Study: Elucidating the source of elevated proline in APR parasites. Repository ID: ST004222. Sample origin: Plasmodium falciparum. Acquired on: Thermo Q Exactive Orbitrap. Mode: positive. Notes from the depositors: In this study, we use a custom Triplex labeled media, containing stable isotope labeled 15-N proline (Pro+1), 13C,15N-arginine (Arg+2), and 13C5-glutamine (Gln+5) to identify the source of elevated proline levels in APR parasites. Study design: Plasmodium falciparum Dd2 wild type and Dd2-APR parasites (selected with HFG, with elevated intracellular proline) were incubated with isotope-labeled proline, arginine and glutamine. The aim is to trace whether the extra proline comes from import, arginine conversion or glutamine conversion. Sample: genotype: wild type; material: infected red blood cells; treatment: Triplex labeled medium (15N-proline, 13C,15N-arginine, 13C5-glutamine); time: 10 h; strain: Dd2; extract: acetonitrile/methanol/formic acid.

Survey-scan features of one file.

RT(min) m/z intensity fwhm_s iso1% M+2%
9.39 118.087 2.8e5 1 - -
9.41 100.102 1.5e5 3 - -
9.42 189.135 2.4e5 3 10 28
9.43 100.086 1.2e5 3 - -
9.43 214.124 1.1e5 10 - -
9.44 129.102 6.3e5 2 - -
9.44 231.066 2.7e5 5 9 -
9.44 100.049 1.5e5 2 - -
9.44 253.047 1.3e5 6 - -
9.44 331.165 1.2e5 4 - -
9.45 311.036 2.0e5 5 - -
9.45 353.148 1.2e5 3 - -
9.45 359.164 1.2e5 3 - -
9.45 231.146 1.2e5 6 - -
9.45 148.110 1.1e5 3 - -
9.45 289.054 1.5e5 5 - -
9.46 309.166 5.6e5 6 - -
9.46 331.148 3.2e5 6 15 -
9.46 429.143 1.1e5 4 - -
9.47 283.037 1.4e5 6 - -
9.47 214.079 1.2e5 8 - -
9.49 214.101 1.5e5 9 - -
9.51 142.948 4.8e5 8 - -
9.51 198.259 1.1e5 3 - -
9.52 214.101 1.8e5 2 - -
9.52 215.089 1.2e5 10 - -
9.52 198.112 1.1e5 3 - -
9.54 214.172 1.4e5 6 8 -
9.54 142.948 4.9e5 2 - -
9.56 214.079 1.2e5 5 - -
9.58 100.087 1.3e5 1 - -
9.58 198.177 1.1e5 14 - -
9.58 214.123 1.2e5 6 - -
9.59 198.112 1.1e5 1 - -
9.61 144.102 4.5e5 5 - -
9.62 142.948 5.6e5 6 - -
9.63 246.181 4.6e5 4 13 -
9.63 268.163 1.1e5 4 - -
9.63 100.050 1.3e5 5 - -
9.63 100.102 1.5e5 1 - -
